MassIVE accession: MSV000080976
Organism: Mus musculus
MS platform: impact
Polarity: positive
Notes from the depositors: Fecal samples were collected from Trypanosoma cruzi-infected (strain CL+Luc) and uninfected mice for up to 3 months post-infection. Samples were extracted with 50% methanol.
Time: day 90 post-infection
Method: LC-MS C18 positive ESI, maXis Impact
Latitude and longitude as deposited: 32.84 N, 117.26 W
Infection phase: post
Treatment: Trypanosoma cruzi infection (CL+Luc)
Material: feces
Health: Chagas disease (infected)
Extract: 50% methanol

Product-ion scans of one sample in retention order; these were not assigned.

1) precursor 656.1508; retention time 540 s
89.0652|35.4
99.0854|47.3
115.0794|43.2
117.0949|100.0
133.0905|60.7
144.0809|32.9
157.1253|37.7
166.0951|32.5
175.1369|75.2
177.1156|77.9
233.1791|42.9
313.2003|30.8
371.2469|32.8
389.2533|70.0
447.2950|98.4
481.2609|34.9
505.3392|67.5
539.3026|34.3
563.3746|58.3
597.3470|46.1
621.4176|51.1
654.4247|29.2

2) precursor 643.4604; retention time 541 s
87.0499|31.1
89.0652|26.5
99.0847|46.4
115.0798|45.1
117.0965|100.0
133.0911|46.4
144.0826|25.9
157.1260|29.4
175.1370|76.6
177.1187|44.9
233.1785|45.0
331.2143|26.6
389.2552|33.7
433.2729|26.0
437.2395|34.2
447.2957|58.7
491.3113|25.3
505.3369|52.8
563.3765|38.6
607.3929|25.8
611.3611|27.7
621.4161|23.3

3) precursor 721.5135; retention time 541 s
87.0491|24.0
89.0633|35.2
99.0851|23.5
115.0797|44.2
117.0958|96.1
133.0906|100.0
144.0830|23.7
151.0877|20.7
157.1254|36.9
166.0919|18.9
175.1368|78.3
177.1167|57.1
233.1785|36.2
239.1555|19.9
377.2171|19.7
393.2105|27.7
505.3277|21.8
509.2982|22.4
609.3808|21.2
625.3801|19.4
683.4186|20.5
711.4554|22.9

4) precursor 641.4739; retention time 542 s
87.0489|42.5
89.0648|23.6
99.0855|27.7
108.0916|22.3
115.0788|31.5
117.0953|100.0
133.0909|50.2
175.1364|69.0
177.1179|38.4
233.1747|34.8
331.2138|32.6
389.2510|55.1
433.2763|23.5
437.2406|41.8
447.2931|65.2
491.3095|37.3
505.3359|51.5
563.3718|32.3
607.3987|25.4
611.3590|26.8
621.4175|23.1
639.7458|27.0

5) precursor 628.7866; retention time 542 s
87.0494|25.6
89.0645|42.4
115.0793|28.1
117.0956|100.0
133.0901|39.5
175.1364|60.8
223.0659|40.4
225.0482|23.8
233.1783|32.8
285.0144|32.3
299.0666|36.0
355.0712|76.2
371.1057|23.4
389.2546|48.6
393.2132|32.9
447.2941|56.3
505.3354|52.7
509.2946|30.5
563.3771|34.2
567.3354|24.7
621.4172|24.4
625.3797|29.4

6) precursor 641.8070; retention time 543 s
89.0648|34.9
99.0856|39.9
115.0798|33.6
117.0957|91.3
133.0907|55.0
157.1243|29.5
175.1365|100.0
177.1179|38.2
188.1077|28.8
233.1781|38.3
389.2531|49.7
437.2339|41.6
447.2971|67.5
491.3054|33.0
495.2807|36.8
505.3359|77.7
520.3257|31.5
553.3190|37.5
563.3770|35.2
621.4192|36.9
639.4094|47.5
639.7462|31.7

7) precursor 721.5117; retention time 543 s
87.0497|31.2
89.0653|26.3
99.0864|49.7
115.0803|52.0
117.0962|100.0
133.0906|83.7
144.0816|26.0
157.1270|51.3
166.0941|22.5
175.1365|55.6
177.1183|49.8
188.1070|24.5
195.1157|17.2
233.1776|47.3
349.1869|23.9
421.2413|16.4
505.3323|22.3
549.3621|19.6
625.3832|19.3
639.3921|16.9
669.3989|17.5
681.4317|20.7

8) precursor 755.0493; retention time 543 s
99.0857|30.6
117.0600|23.8
117.0959|100.0
157.1079|24.4
157.1270|39.1
175.1368|71.5
186.1278|20.5
233.1766|37.0
291.2190|21.7
331.2124|19.2
389.2173|29.1
389.2523|41.8
447.2581|23.0
447.2928|39.8
505.3015|31.4
505.3353|33.8
563.3570|21.1
621.3814|26.7
679.4294|28.7
737.4698|21.8
752.1575|29.7
752.4919|25.3

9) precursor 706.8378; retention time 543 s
89.0653|35.4
99.0847|37.4
115.0795|37.5
117.0962|100.0
133.0891|59.3
144.0821|19.7
157.1273|43.6
166.0949|22.3
175.1374|65.1
177.1173|50.2
221.1418|18.8
233.1776|21.3
349.1831|19.4
393.2118|22.3
463.2881|23.7
551.3426|22.6
579.3743|18.6
595.3666|20.3
625.3770|17.0
669.4069|18.4
681.4364|20.0
697.4457|20.0

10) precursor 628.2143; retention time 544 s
73.0526|7.0
167.0592|8.1
223.0671|58.1
224.0678|13.0
225.0465|26.8
267.0020|6.7
281.0543|10.4
285.0126|36.8
286.0116|8.9
297.0853|9.0
299.0645|51.1
300.0659|13.9
301.0616|7.8
355.0724|100.0
356.0730|35.4
357.0702|19.8
359.0314|26.7
360.0312|8.7
371.1028|24.7
372.1043|8.1
373.0884|7.1
429.0913|8.6

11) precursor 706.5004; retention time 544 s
87.0499|19.6
89.0650|30.0
99.0858|28.5
108.0908|18.1
117.0959|100.0
133.0906|45.3
144.0825|27.8
157.1257|33.3
175.1364|54.9
177.1159|38.1
188.1067|14.3
233.1768|22.0
349.1837|17.9
393.2108|16.4
447.2853|20.4
521.3307|16.3
551.3404|14.4
595.3645|16.1
639.3937|18.8
648.7673|15.3
681.4367|18.4
697.4329|17.3

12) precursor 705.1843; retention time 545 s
87.0504|23.0
89.0630|16.0
99.0845|30.3
115.0796|52.8
117.0952|100.0
133.0908|86.7
144.0802|33.3
157.1275|35.2
166.0949|20.5
175.1355|68.1
177.1160|47.4
233.1792|52.1
377.2191|20.8
389.2445|19.9
391.2346|27.8
477.3112|16.9
593.3831|19.6
625.3758|16.2
653.4131|21.1
702.7983|22.8
703.1237|18.3
703.4501|21.2

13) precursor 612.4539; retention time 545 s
87.0498|23.1
89.0654|23.2
115.0807|21.9
117.0959|69.7
133.0908|33.4
175.1378|46.5
177.1149|24.8
223.0674|32.6
285.0133|50.8
299.0665|38.7
313.1997|28.0
349.1874|21.2
355.0725|100.0
356.0721|37.2
357.0717|20.2
359.0322|22.0
371.1057|23.4
389.2507|40.8
407.2263|20.3
447.2943|68.1
505.3317|41.2
563.3677|25.1

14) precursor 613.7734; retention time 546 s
87.0491|24.8
117.0955|100.0
133.0913|54.4
157.1273|38.3
175.1380|79.9
223.0675|37.8
233.1788|35.2
285.0123|34.9
313.2000|37.2
331.2104|34.2
349.1856|49.5
355.0716|47.9
356.0717|30.3
371.2422|32.9
389.2549|64.8
407.2286|38.9
418.2570|37.2
447.2948|76.4
448.3009|27.2
505.3337|78.8
563.3727|42.3
581.3482|34.2

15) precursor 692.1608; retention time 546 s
87.0483|24.8
89.0650|35.9
99.0857|30.7
115.0799|40.7
117.0953|80.9
133.0904|55.9
157.1250|30.2
175.1373|100.0
177.1170|34.4
233.1769|37.7
313.2018|16.8
389.2456|17.6
447.2883|28.0
505.3397|22.8
563.3766|18.4
623.3975|21.6
669.4020|16.3
679.4530|16.2
681.4452|17.1
688.7755|19.8
689.1151|17.9
689.4548|16.0

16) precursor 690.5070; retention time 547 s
87.0485|30.3
89.0656|24.9
99.0852|46.7
115.0802|63.1
117.0953|99.6
133.0904|72.9
157.1262|51.7
166.0969|24.8
175.1364|100.0
177.1167|45.9
233.1788|41.3
333.1889|22.2
355.2659|23.7
447.2952|50.3
477.3009|27.1
505.3351|36.5
563.3732|23.3
637.4108|24.6
651.4337|29.4
688.1096|66.9
688.4446|43.1
688.7745|32.1

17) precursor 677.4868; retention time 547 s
87.0493|48.7
89.0651|42.6
99.0856|55.0
115.0797|55.9
117.0957|96.2
133.0908|100.0
157.1273|31.9
175.1354|98.9
177.1179|49.8
233.1779|53.7
389.2502|28.7
405.2455|25.2
435.2597|24.6
447.2874|32.6
449.2750|34.0
463.2893|25.2
521.3281|25.2
565.3589|35.4
593.3873|24.6
609.3824|31.3
623.4012|44.4
653.4080|27.0

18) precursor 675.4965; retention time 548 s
87.0500|54.9
89.0645|77.6
99.0851|66.7
115.0802|40.3
117.0960|100.0
133.0909|77.4
144.0824|27.5
151.0909|27.5
157.1256|39.8
175.1375|96.7
177.1169|73.2
191.1325|26.0
233.1780|52.1
349.1863|30.2
447.2914|30.6
449.2723|26.1
505.3259|33.0
593.3904|27.3
625.3825|26.3
637.4083|28.0
667.4236|31.3
673.4272|32.3

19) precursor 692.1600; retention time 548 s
87.0497|34.1
89.0642|29.6
99.0858|49.5
115.0796|56.5
117.0949|100.0
133.0911|85.7
144.0809|23.5
157.1264|68.9
175.1366|94.0
177.1166|31.8
188.1072|26.2
233.1785|42.8
313.2028|21.6
389.2498|38.6
447.2949|50.4
505.3341|48.1
525.2850|21.8
563.3807|35.1
607.4019|21.9
621.4227|26.9
641.3685|24.6
688.7746|22.2

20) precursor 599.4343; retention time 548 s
87.0499|49.8
115.0804|56.4
117.0950|94.6
133.0901|62.1
157.1263|43.2
175.1363|96.2
233.1801|37.7
305.1604|42.4
313.2034|44.7
331.2111|30.8
363.1988|49.7
389.2531|100.0
421.2409|39.0
447.2928|92.3
448.3017|36.9
454.2832|37.9
479.2865|38.2
505.3333|80.5
506.3373|42.8
537.3283|42.6
563.3784|80.9
595.3663|49.7

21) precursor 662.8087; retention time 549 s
89.0645|30.5
99.0844|36.9
115.0801|29.2
117.0955|100.0
133.0899|54.8
157.1270|36.0
166.0934|18.3
175.1371|60.1
177.1181|34.2
233.1795|27.2
349.1854|17.7
377.2191|20.2
389.2511|18.4
391.2332|25.4
405.2455|18.0
447.2869|28.8
449.2746|21.0
477.3013|19.4
535.3455|18.3
563.3798|18.0
593.3889|21.3
595.3655|17.9

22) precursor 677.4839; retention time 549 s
87.0479|37.0
89.0643|31.4
99.0851|39.0
108.0915|22.4
115.0806|46.4
117.0958|100.0
133.0900|64.0
144.0800|22.8
157.1275|38.9
166.0923|24.4
175.1364|92.5
177.1166|51.6
233.1779|42.1
389.2540|32.5
447.2953|43.9
505.3343|38.8
539.3052|25.3
549.3596|32.1
563.3811|31.0
597.3432|24.8
607.4031|22.4
621.4213|26.6

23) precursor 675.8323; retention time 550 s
87.0489|33.3
89.0642|28.1
99.0853|34.9
115.0796|33.4
117.0953|100.0
133.0900|27.9
144.0814|18.4
157.1273|29.0
175.1368|54.1
177.1156|33.7
233.1773|23.6
291.2172|21.8
331.2100|20.2
371.2401|15.7
389.2538|30.8
447.2924|35.4
481.2649|18.5
505.3344|18.4
563.3723|17.6
597.3519|15.4
655.3903|20.0
674.1039|25.6

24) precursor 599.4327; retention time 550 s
115.0805|38.3
117.0952|100.0
133.0902|36.7
157.1263|34.1
175.1346|48.9
233.1771|64.5
305.1607|37.3
313.1991|32.0
331.2148|35.5
363.1995|32.3
371.2407|32.7
389.2509|65.1
396.2373|30.6
421.2363|46.8
447.2956|67.7
505.3319|68.8
537.3267|28.8
563.3760|57.2
595.3614|35.5
596.0542|47.7
596.3845|43.4
599.4286|45.2

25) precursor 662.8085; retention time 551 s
87.0490|47.7
89.0655|47.2
99.0853|41.9
115.0804|33.8
117.0952|100.0
133.0906|58.4
157.1273|37.1
175.1371|74.0
177.1163|39.6
233.1765|30.1
331.2108|23.5
371.2377|22.3
389.2522|37.6
433.2742|25.8
447.2860|37.5
477.3015|22.3
505.3343|36.6
553.3206|23.2
563.3768|27.5
611.3550|24.5
621.4265|23.5
653.4094|25.3

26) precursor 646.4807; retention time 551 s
87.0489|42.4
89.0646|26.2
99.0854|36.1
115.0806|40.0
117.0960|100.0
133.0907|62.2
157.1273|43.9
175.1370|58.7
177.1174|57.6
233.1774|38.5
361.2246|21.6
389.2492|22.9
405.2477|19.4
446.2832|19.0
447.2970|21.8
477.3054|20.3
505.3290|20.0
535.3445|27.0
537.3243|21.7
549.3558|19.1
551.3398|19.1
644.7568|26.2

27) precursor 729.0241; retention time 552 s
87.0493|17.2
99.0855|16.1
117.0959|83.3
157.1068|30.3
157.1258|35.8
175.1368|64.8
186.1283|37.0
233.1785|35.4
313.1989|27.0
331.2117|32.4
371.2433|18.4
389.2520|69.3
447.2934|100.0
448.2967|21.9
505.3351|77.5
506.3387|26.0
563.3741|58.1
564.3820|18.0
621.4175|60.5
622.4233|18.8
679.4602|51.9
727.4788|73.1

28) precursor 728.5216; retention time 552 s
99.0853|29.7
115.0798|28.4
117.0955|90.7
133.0905|25.1
157.1086|29.2
157.1259|33.2
175.1363|63.9
186.1277|30.8
233.1782|38.8
313.2023|28.6
331.2094|31.2
371.2436|22.3
389.2520|73.8
390.2572|21.4
447.2931|100.0
448.2978|21.4
505.3357|78.9
506.3388|20.2
563.3766|77.8
564.3827|23.4
621.4200|55.5
679.4608|47.8

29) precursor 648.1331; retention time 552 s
87.0483|26.5
89.0652|36.0
99.0848|32.5
115.0798|50.3
117.0960|100.0
133.0904|85.1
157.1263|52.5
175.1364|91.0
177.1159|32.9
233.1789|27.1
313.2019|23.8
382.2297|24.9
389.2459|40.4
393.2139|29.7
433.2780|42.9
447.2957|56.2
505.3390|55.6
509.2950|23.5
563.3747|28.1
567.3415|24.2
607.4023|31.4
621.4159|23.7

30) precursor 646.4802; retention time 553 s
89.0643|41.5
99.0855|45.7
115.0795|39.3
117.0952|88.5
133.0905|50.1
157.1271|40.6
175.1357|100.0
177.1165|32.3
233.1779|45.7
389.2514|48.9
393.2102|34.8
433.2765|24.6
447.2936|63.6
477.3020|25.9
505.3392|44.3
563.3749|36.8
567.3388|24.1
621.4151|39.3
643.1692|33.5
644.0834|25.1
644.4172|25.1
644.7538|22.6

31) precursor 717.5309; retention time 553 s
87.0503|15.1
99.0853|24.7
108.0893|16.9
115.0801|32.2
117.0949|100.0
133.0907|16.0
157.1256|39.2
175.1367|64.6
186.1288|15.1
233.1776|37.4
291.2210|11.5
313.2004|13.3
331.2123|15.5
389.2538|46.1
447.2942|43.8
448.2992|11.2
505.3362|42.4
563.3770|40.5
621.4180|23.6
622.4257|16.4
679.4584|21.0
714.4819|10.8

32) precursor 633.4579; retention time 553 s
89.0649|31.2
99.0858|42.2
108.0911|27.2
115.0789|36.5
117.0946|100.0
133.0892|75.7
157.1260|54.3
175.1375|70.2
177.1158|33.0
233.1764|45.3
349.1899|28.1
389.2529|41.9
419.2640|35.3
447.2978|33.6
491.3228|29.0
505.3323|41.8
521.3259|23.7
535.3496|24.7
563.3811|34.1
609.3795|31.0
621.4203|32.7
631.9107|23.9

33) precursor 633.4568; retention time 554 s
87.0484|49.5
89.0648|64.2
99.0850|26.5
115.0796|45.9
117.0963|100.0
133.0905|64.6
157.1272|47.8
175.1371|54.9
177.1172|40.8
233.1779|36.4
313.2029|20.1
349.1861|30.2
389.2499|39.3
447.2889|47.4
477.3038|23.1
505.3359|35.4
507.3132|21.5
523.3148|20.6
563.3776|37.0
593.3880|23.5
621.4232|20.3
631.9001|20.5

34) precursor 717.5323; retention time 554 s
87.0492|31.4
89.0655|17.8
99.0855|41.8
108.0910|30.9
115.0797|58.1
117.0951|100.0
133.0901|27.9
157.1253|57.9
175.1368|92.1
233.1774|47.9
291.2188|17.8
331.2111|19.5
389.2542|66.6
447.2972|79.0
505.3335|52.0
563.3780|60.5
621.4173|42.0
664.4447|21.3
679.4612|32.4
713.8104|42.9
714.1329|31.0
714.4752|22.5

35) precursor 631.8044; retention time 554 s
87.0499|20.5
89.0642|27.9
115.0799|22.6
117.0949|100.0
133.0907|73.8
144.0831|22.4
157.1272|22.2
175.1370|78.3
177.1169|20.6
233.1790|34.4
299.0632|21.1
313.2026|25.5
355.0727|23.5
356.0732|22.1
389.2523|44.3
433.2775|24.8
447.2948|50.4
505.3328|49.2
534.3432|20.3
563.3774|30.1
621.4244|34.2
630.0815|19.7

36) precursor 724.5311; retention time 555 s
87.0498|21.0
89.0658|17.7
99.0852|33.3
115.0797|33.1
117.0953|100.0
133.0902|33.5
157.1077|27.5
157.1259|40.3
175.1362|88.5
177.1147|17.0
186.1288|20.7
233.1781|48.0
313.2007|22.7
331.2099|18.1
389.2513|57.1
447.2950|65.6
448.2963|19.4
505.3345|53.7
563.3767|48.3
621.4200|43.6
679.4569|26.3
722.4752|18.5

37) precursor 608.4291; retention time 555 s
87.0492|30.2
89.0651|11.3
99.0844|22.2
115.0798|12.4
117.0964|62.9
133.0915|20.1
157.1252|15.7
175.1375|39.6
186.1275|13.1
233.1786|20.2
313.2032|12.7
389.2523|31.0
391.2242|11.8
447.2970|30.7
449.2362|13.1
463.2874|16.4
505.3321|20.9
563.3751|14.8
605.4011|96.4
605.7378|100.0
606.0743|38.1
606.4006|40.7

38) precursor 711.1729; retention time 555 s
87.0497|34.1
89.0652|43.2
99.0852|50.9
115.0808|45.1
117.0954|100.0
133.0899|70.3
144.0816|22.4
157.1270|37.4
175.1368|84.3
177.1163|48.1
233.1790|44.0
319.1750|22.7
407.2268|18.7
421.2439|19.7
437.2383|17.9
595.3696|18.9
653.4151|17.9
681.4424|18.2
695.4501|20.2
707.7925|29.7
708.1295|44.2
708.4656|23.9

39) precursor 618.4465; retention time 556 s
89.0657|35.6
99.0867|26.9
115.0800|28.9
117.0967|100.0
133.0900|47.9
157.1254|27.3
175.1373|48.3
177.1185|23.0
233.1763|25.0
313.2023|26.7
331.2111|18.8
389.2528|51.6
421.2411|20.3
425.2657|21.7
433.2797|25.8
447.2946|49.5
477.2952|19.5
479.2900|21.1
505.3336|43.5
540.0052|19.8
549.3605|19.1
563.3737|34.2

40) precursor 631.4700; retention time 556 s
87.0500|28.5
89.0649|25.5
99.0862|29.7
115.0819|28.0
117.0957|89.7
133.0904|43.8
157.1267|26.0
175.1367|50.5
177.1158|33.0
233.1783|37.2
331.2101|33.2
349.1852|44.1
355.0704|33.3
371.2446|26.2
389.2479|79.4
407.2281|30.7
447.2904|100.0
505.3343|57.3
563.3726|53.9
621.4189|59.1
629.4117|59.9
629.7447|57.5

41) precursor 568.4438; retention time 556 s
105.0751|32.4
119.0902|43.2
133.1056|47.1
135.1209|41.4
145.1048|83.5
157.1043|60.6
159.1226|33.0
171.1214|48.0
173.1366|51.0
175.1519|51.2
183.1202|45.0
185.1366|37.7
187.1512|27.0
197.1349|43.7
201.1670|28.5
209.1367|37.1
211.1532|40.9
282.2840|30.0
476.3670|100.0
566.0338|70.8
566.3708|93.2
566.7044|49.4

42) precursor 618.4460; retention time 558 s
87.0493|31.2
89.0644|29.3
99.0848|38.6
115.0791|27.4
117.0953|100.0
133.0911|42.9
157.1063|28.9
157.1261|39.2
175.1364|80.3
177.1169|27.0
233.1769|32.7
313.1989|36.9
331.2086|33.2
363.1977|28.3
389.2527|78.1
421.2455|49.8
447.2938|83.3
454.2841|27.0
505.3343|84.9
537.3287|33.3
563.3769|56.0
595.3730|48.9

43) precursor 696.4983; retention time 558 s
87.0502|34.9
89.0653|31.0
99.0852|38.5
115.0797|40.9
117.0958|100.0
133.0903|89.4
144.0820|22.3
157.1264|40.7
175.1364|78.2
177.1164|50.6
233.1769|33.8
393.2079|23.1
449.2667|24.5
507.3138|28.3
535.3468|21.0
565.3561|23.5
579.3717|27.2
623.3997|23.5
637.4083|20.7
667.4202|22.1
681.4374|19.8
693.4572|31.9

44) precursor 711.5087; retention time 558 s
87.0487|43.1
89.0653|40.8
99.0852|45.8
115.0792|42.0
117.0957|100.0
133.0894|70.0
144.0833|22.1
157.1263|54.6
166.0940|33.5
175.1367|75.9
177.1154|44.9
233.1788|39.6
291.2184|22.2
389.2529|43.9
433.2754|23.4
447.2873|22.8
535.3325|24.0
607.4077|23.6
621.4221|24.6
707.7911|26.7
708.1304|44.7
708.4597|35.9

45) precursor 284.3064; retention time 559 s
70.0704|22.2
83.0910|35.1
84.0878|77.6
266.2862|100.0

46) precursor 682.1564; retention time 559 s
87.0481|28.9
89.0647|34.7
99.0853|43.1
115.0799|33.6
117.0956|100.0
133.0908|68.0
157.1254|42.0
175.1361|63.8
177.1165|34.9
233.1779|30.4
377.2178|21.1
391.2343|27.6
405.2484|24.6
419.2634|28.5
449.2756|23.8
463.2892|21.9
505.3268|21.1
507.3115|26.0
623.3956|27.7
639.3933|24.1
667.4240|25.3
679.4448|26.1

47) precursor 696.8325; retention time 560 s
87.0500|21.0
89.0656|25.8
99.0863|32.8
115.0801|25.2
117.0950|100.0
133.0907|59.4
157.1263|32.8
175.1371|53.4
177.1170|26.1
186.1262|21.3
233.1772|28.5
389.2529|29.6
405.2502|16.1
433.2732|18.6
447.2916|29.2
477.3042|17.5
505.3328|28.7
549.3614|21.5
563.3769|20.3
607.4045|19.9
621.4216|17.5
693.4597|21.4

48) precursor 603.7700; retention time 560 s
87.0490|23.2
99.0859|29.0
115.0804|30.5
117.0960|100.0
133.0893|38.0
157.1277|24.7
175.1373|82.6
177.1163|24.7
186.1288|29.2
233.1788|33.6
313.2012|33.5
331.2104|31.6
377.2195|30.8
389.2543|67.6
432.2756|33.1
435.2594|34.9
447.2951|88.0
461.2944|29.5
505.3354|66.2
506.3362|24.6
551.3364|32.2
563.3773|54.2

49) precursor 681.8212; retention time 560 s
87.0495|33.0
89.0649|35.6
99.0859|43.3
115.0795|49.5
117.0956|100.0
133.0902|73.4
144.0822|22.1
157.1268|35.3
175.1364|60.6
177.1160|28.6
233.1773|46.2
389.2528|24.7
391.2328|19.9
405.2470|25.0
419.2646|27.6
447.2933|26.3
463.2921|20.7
505.3378|23.9
579.3710|22.5
651.4272|27.3
679.1140|19.1
679.4444|27.1

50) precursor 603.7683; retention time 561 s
87.0498|38.2
89.0645|28.9
115.0792|35.9
117.0955|93.2
133.0904|36.2
175.1354|78.7
186.1288|31.3
233.1787|39.6
313.1997|40.5
319.1798|29.3
331.2119|32.9
371.2415|31.7
389.2533|100.0
435.2571|38.2
447.2949|87.9
461.2908|32.1
490.3157|31.2
493.3009|45.9
505.3358|92.9
551.3401|51.8
563.3748|82.2
600.3945|46.4

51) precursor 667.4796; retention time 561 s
87.0496|52.4
89.0644|36.1
99.0850|27.2
115.0799|49.4
117.0957|100.0
133.0895|70.2
151.0917|22.2
157.1267|35.4
175.1361|57.9
177.1170|42.9
233.1776|34.6
389.2531|25.9
391.2331|24.1
419.2663|28.2
421.2459|21.1
449.2745|24.7
477.3001|24.4
507.3168|23.0
637.4139|25.0
651.4291|26.0
653.4111|26.3
664.4372|33.4

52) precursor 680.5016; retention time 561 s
87.0488|37.3
89.0646|36.4
99.0862|33.9
115.0808|54.0
117.0953|100.0
133.0907|70.2
157.1265|63.3
175.1381|77.0
177.1164|39.2
233.1779|41.0
349.1840|25.3
389.2545|34.1
433.2744|31.7
447.2935|49.0
491.3150|26.2
505.3357|42.5
563.3764|37.3
611.3597|25.7
621.4131|35.5
677.4071|28.3
678.4391|28.4
678.7770|38.6

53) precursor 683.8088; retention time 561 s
87.0494|33.0
89.0646|25.2
99.0861|50.2
115.0800|28.3
117.0950|100.0
133.0905|74.5
157.1264|37.6
175.1370|67.4
177.1159|33.4
233.1767|39.5
331.2149|23.3
389.2512|43.1
433.2672|26.9
437.2390|29.9
447.2930|46.7
505.3380|37.0
549.3596|34.9
563.3765|45.7
621.4137|26.8
669.4087|25.2
679.4588|28.1
681.4351|24.0

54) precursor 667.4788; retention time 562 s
87.0495|71.6
89.0646|34.3
99.0859|43.8
115.0795|34.2
117.0951|100.0
133.0916|57.4
157.1269|25.1
175.1369|74.2
177.1153|40.2
221.1423|20.7
233.1793|32.7
389.2523|30.4
419.2614|31.2
435.2578|21.4
447.2928|32.3
463.2905|26.4
477.3047|25.4
505.3335|26.5
535.3486|27.6
563.3813|28.9
593.3864|21.5
665.4404|22.4

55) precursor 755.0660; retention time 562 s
99.0854|30.6
108.0903|25.2
115.0801|33.1
117.0959|96.7
133.0903|21.8
157.1084|29.6
157.1266|46.9
175.1367|100.0
186.1276|34.0
215.1477|18.2
233.1780|48.2
313.2015|18.8
331.2120|18.1
389.2540|55.4
447.2954|66.5
505.3361|65.2
506.3367|18.1
563.3776|54.2
621.4192|51.3
679.4628|35.6
680.4629|18.8
737.5016|29.7

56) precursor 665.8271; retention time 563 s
87.0495|28.3
89.0651|25.1
99.0857|26.6
115.0794|36.2
117.0956|100.0
133.0897|59.1
157.1290|36.5
175.1363|65.1
233.1789|39.9
349.1885|23.5
389.2513|37.0
393.2142|25.5
447.2914|57.6
477.3031|29.3
491.3230|30.9
505.3338|30.0
563.3738|36.4
607.4006|25.4
621.4153|25.6
637.4146|25.9
663.4383|31.0
664.0995|23.5

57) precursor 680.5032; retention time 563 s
87.0497|33.9
89.0654|28.0
99.0857|33.8
115.0798|43.2
117.0959|100.0
133.0901|50.2
157.1255|44.1
175.1365|79.0
177.1152|32.4
233.1785|44.1
313.2015|30.1
389.2549|46.9
433.2733|37.9
437.2351|31.4
447.2942|80.6
505.3374|51.0
563.3779|48.3
621.4189|43.0
669.4061|34.1
678.1092|95.5
678.4424|97.7
678.7744|70.8

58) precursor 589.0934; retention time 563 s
87.0504|34.6
89.0651|26.7
117.0955|61.5
133.0906|28.0
157.1245|27.5
175.1370|45.1
313.2018|43.4
331.2106|26.3
333.1905|34.0
389.2532|67.0
391.2317|48.2
429.2854|27.8
439.2805|31.9
447.2939|76.5
448.2972|31.7
449.2721|37.0
468.2963|26.4
505.3356|100.0
507.3129|31.4
563.3784|86.8
565.3627|34.0
587.5516|66.7

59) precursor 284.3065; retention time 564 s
70.0716|32.2
83.0905|32.0
84.0870|100.0
95.0884|15.6
97.1059|30.9
98.0983|11.0
112.1151|14.0
228.8992|11.0
238.2572|18.1
266.2876|79.4
268.2917|12.3

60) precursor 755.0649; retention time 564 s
99.0849|24.4
108.0912|20.4
115.0803|29.6
117.0953|100.0
157.1093|35.9
157.1256|44.7
175.1369|99.7
186.1283|36.1
215.1495|20.5
233.1787|54.0
313.1995|22.3
331.2128|27.2
389.2527|67.0
447.2953|71.8
448.2961|20.3
505.3369|69.3
506.3384|20.2
563.3773|56.5
621.4197|52.2
622.4202|20.0
679.4625|45.7
737.4999|34.4

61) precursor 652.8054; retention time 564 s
87.0486|24.0
89.0644|26.0
99.0849|35.2
115.0803|41.1
117.0955|100.0
133.0902|68.6
157.1262|23.0
175.1368|61.5
177.1158|32.1
233.1788|43.6
389.2463|35.9
419.2650|21.1
447.2883|36.1
477.3061|25.3
505.3305|31.2
507.3165|21.7
549.3553|20.0
563.3747|27.6
579.3700|21.1
607.3984|19.9
621.4119|21.4
649.7570|23.7

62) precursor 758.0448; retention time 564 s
99.0853|29.6
115.0803|22.1
117.0954|82.6
157.1075|39.9
157.1247|27.1
175.1368|55.6
186.1279|47.1
215.1490|29.6
233.1774|36.0
313.2010|27.0
331.2130|34.7
389.2537|76.9
390.2552|21.0
447.2942|100.0
448.2993|24.7
505.3358|81.4
506.3387|25.2
563.3775|77.9
564.3813|32.8
621.4188|71.1
679.4613|63.0
737.5038|44.8

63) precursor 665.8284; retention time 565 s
87.0503|26.1
89.0652|24.5
99.0851|30.8
115.0798|36.8
117.0956|98.4
133.0899|62.2
157.1254|38.1
175.1370|81.9
177.1151|28.2
233.1777|44.8
389.2544|51.9
393.2109|38.4
447.2927|62.3
451.2503|27.9
505.3333|57.8
563.3743|49.9
567.3381|30.1
621.4197|51.1
625.3807|31.9
663.4313|100.0
663.7682|91.4
664.1022|62.9
